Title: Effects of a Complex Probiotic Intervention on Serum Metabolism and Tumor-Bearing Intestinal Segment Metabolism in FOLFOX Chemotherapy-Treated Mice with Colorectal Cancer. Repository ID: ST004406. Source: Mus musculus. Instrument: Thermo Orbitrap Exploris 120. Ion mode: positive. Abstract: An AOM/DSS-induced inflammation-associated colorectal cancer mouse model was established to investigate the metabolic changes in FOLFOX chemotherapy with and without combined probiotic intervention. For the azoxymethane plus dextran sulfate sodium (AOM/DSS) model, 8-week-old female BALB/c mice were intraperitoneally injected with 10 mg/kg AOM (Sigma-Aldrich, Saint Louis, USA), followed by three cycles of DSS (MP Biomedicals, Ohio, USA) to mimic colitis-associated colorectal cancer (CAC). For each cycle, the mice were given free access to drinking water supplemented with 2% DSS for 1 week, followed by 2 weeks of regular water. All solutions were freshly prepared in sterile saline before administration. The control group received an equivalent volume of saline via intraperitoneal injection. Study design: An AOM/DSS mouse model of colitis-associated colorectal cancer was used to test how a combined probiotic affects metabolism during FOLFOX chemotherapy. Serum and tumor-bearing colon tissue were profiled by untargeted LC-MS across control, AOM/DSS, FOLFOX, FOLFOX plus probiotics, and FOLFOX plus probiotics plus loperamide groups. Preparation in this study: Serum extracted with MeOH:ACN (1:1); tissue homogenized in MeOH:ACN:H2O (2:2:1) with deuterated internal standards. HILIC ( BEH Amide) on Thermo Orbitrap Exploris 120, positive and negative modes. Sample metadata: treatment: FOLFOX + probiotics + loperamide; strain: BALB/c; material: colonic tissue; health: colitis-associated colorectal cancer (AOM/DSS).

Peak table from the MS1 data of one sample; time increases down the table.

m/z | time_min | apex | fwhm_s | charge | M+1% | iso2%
992.799 | 4.63 | 3.4e5 | 9 | - | - | -
304.200 | 4.63 | 3.2e5 | 5 | - | - | -
273.174 | 4.63 | 2.5e5 | 4 | - | - | -
198.088 | 4.63 | 2.5e5 | 9 | - | - | -
405.095 | 4.63 | 2.4e5 | 5 | - | - | -
182.926 | 4.63 | 2.3e5 | 5 | - | - | -
222.029 | 4.64 | 2.3e6 | 9 | - | - | -
720.363 | 4.64 | 2.2e6 | 2 | 2 | 62 | -
342.017 | 4.64 | 1.4e6 | 9 | - | - | -
487.098 | 4.64 | 9.5e5 | 7 | - | - | -
389.120 | 4.64 | 7.0e5 | 6 | - | - | -
440.243 | 4.64 | 5.5e5 | 3 | - | - | -
480.577 | 4.64 | 4.8e5 | 2 | - | - | -
366.053 | 4.64 | 4.3e5 | 9 | - | - | -
585.073 | 4.64 | 4.2e5 | 4 | - | - | -
1116.749 | 4.64 | 4.1e5 | 4 | - | - | -
882.602 | 4.64 | 3.4e5 | 10 | - | - | -
386.216 | 4.64 | 3.1e5 | 5 | - | - | -
348.680 | 4.64 | 3.0e5 | 5 | - | - | -
385.059 | 4.64 | 3.0e5 | 5 | - | - | -
503.071 | 4.64 | 2.6e5 | 5 | - | - | -
243.074 | 4.64 | 2.3e5 | 7 | - | - | -
884.183 | 4.65 | 4.8e5 | 3 | - | - | -
304.098 | 4.65 | 4.4e5 | 9 | - | - | -
1114.745 | 4.65 | 3.5e5 | 5 | - | - | -
341.988 | 4.65 | 3.0e5 | 11 | - | - | -
799.244 | 4.65 | 2.8e5 | 5 | - | - | -
158.128 | 4.66 | 4.6e5 | 19 | - | - | -
992.675 | 4.66 | 4.1e5 | 7 | - | - | -
560.286 | 4.66 | 4.0e5 | 3 | - | - | -
286.087 | 4.67 | 2.3e6 | 10 | 1 | 11 | -
184.090 | 4.67 | 1.3e6 | 9 | - | - | -
204.147 | 4.67 | 8.4e5 | 21 | - | - | -
656.079 | 4.67 | 7.7e5 | 3 | - | - | -
764.924 | 4.67 | 5.4e5 | 2 | 2 | 74 | -
623.686 | 4.67 | 4.8e5 | 3 | 3 | 111 | -
656.222 | 4.67 | 4.7e5 | 2 | - | - | -
765.091 | 4.67 | 4.2e5 | 3 | 3 | 94 | -
308.679 | 4.67 | 3.5e5 | 3 | - | - | -
765.257 | 4.67 | 3.2e5 | 4 | - | - | -
992.551 | 4.67 | 3.1e5 | 7 | - | - | -
284.032 | 4.67 | 2.5e5 | 7 | - | - | -
345.078 | 4.69 | 8.8e5 | 6 | - | - | -
655.936 | 4.69 | 4.3e5 | 4 | - | - | -
574.069 | 4.69 | 3.9e5 | 3 | - | - | -
430.861 | 4.69 | 2.4e5 | 5 | - | - | -
340.028 | 4.70 | 1.4e6 | 12 | 1 | 13 | -
474.754 | 4.70 | 9.6e5 | 3 | 2 | 45 | -
98.985 | 4.70 | 4.3e5 | 4 | - | - | -
363.999 | 4.70 | 3.6e5 | 11 | - | - | -
499.973 | 4.70 | 3.3e5 | 9 | - | - | -
882.712 | 4.70 | 2.6e5 | 5 | - | - | -
414.884 | 4.70 | 2.6e5 | 15 | - | - | -
375.224 | 4.71 | 1.9e6 | 3 | - | - | -
326.014 | 4.71 | 5.7e5 | 11 | - | - | -
435.258 | 4.71 | 3.1e5 | 4 | - | - | -
605.265 | 4.71 | 3.0e5 | 3 | - | - | -
366.691 | 4.71 | 2.9e5 | 3 | - | - | -
443.965 | 4.71 | 2.6e5 | 11 | - | - | -
184.103 | 4.71 | 2.6e5 | 3 | - | - | -
442.747 | 4.72 | 3.4e5 | 3 | 2 | 65 | -
760.803 | 4.72 | 3.2e5 | 4 | - | - | -
359.203 | 4.72 | 2.8e5 | 3 | - | - | -
357.934 | 4.72 | 2.4e5 | 11 | - | - | -
323.697 | 4.73 | 1.1e6 | 3 | - | - | -
869.473 | 4.73 | 5.0e5 | 4 | - | - | -
332.686 | 4.73 | 4.2e5 | 3 | - | - | -
760.677 | 4.73 | 2.9e5 | 5 | - | - | -
429.737 | 4.73 | 2.8e5 | 3 | - | - | -
372.555 | 4.73 | 2.6e5 | 3 | - | - | -
709.377 | 4.73 | 2.6e5 | 3 | - | - | -
451.574 | 4.74 | 5.8e5 | 10 | - | - | -
384.539 | 4.74 | 5.1e5 | 3 | 3 | 61 | -
655.842 | 4.74 | 5.1e5 | 3 | - | - | -
316.690 | 4.74 | 4.3e5 | 3 | - | - | -
309.165 | 4.74 | 4.1e5 | 18 | - | - | -
216.632 | 4.74 | 3.0e5 | 3 | - | - | -
315.079 | 4.75 | 2.4e5 | 9 | - | - | -
701.388 | 4.76 | 1.1e6 | 2 | 3 | 83 | -
291.156 | 4.76 | 5.2e5 | 4 | - | - | -
627.201 | 4.76 | 3.8e5 | 2 | - | - | -
279.160 | 4.76 | 2.4e5 | 6 | - | - | -
133.097 | 4.78 | 1.4e6 | 21 | 1 | 6 | -
300.682 | 4.78 | 1.1e6 | 3 | 2 | 32 | -
692.044 | 4.78 | 1.0e6 | 2 | 3 | 139 | -
724.049 | 4.78 | 9.8e5 | 3 | 3 | 107 | -
451.240 | 4.78 | 8.8e5 | 8 | - | - | -
590.825 | 4.78 | 5.0e5 | 3 | 2 | 71 | -
203.140 | 4.78 | 3.6e5 | 17 | - | - | -
115.086 | 4.78 | 3.1e5 | 31 | - | - | -
280.660 | 4.78 | 2.8e5 | 3 | - | - | -
413.256 | 4.78 | 2.3e5 | 3 | - | - | -
662.693 | 4.79 | 1.8e6 | 2 | 3 | 98 | -
358.185 | 4.79 | 6.5e5 | 8 | - | - | -
451.908 | 4.79 | 3.4e5 | 7 | - | - | -
437.225 | 4.79 | 3.0e5 | 3 | - | - | -
673.299 | 4.79 | 2.9e5 | 3 | - | - | -
480.777 | 4.79 | 2.5e5 | 3 | - | - | -
213.075 | 4.80 | 3.7e5 | 7 | - | - | -
414.235 | 4.80 | 2.4e5 | 3 | 3 | 66 | -
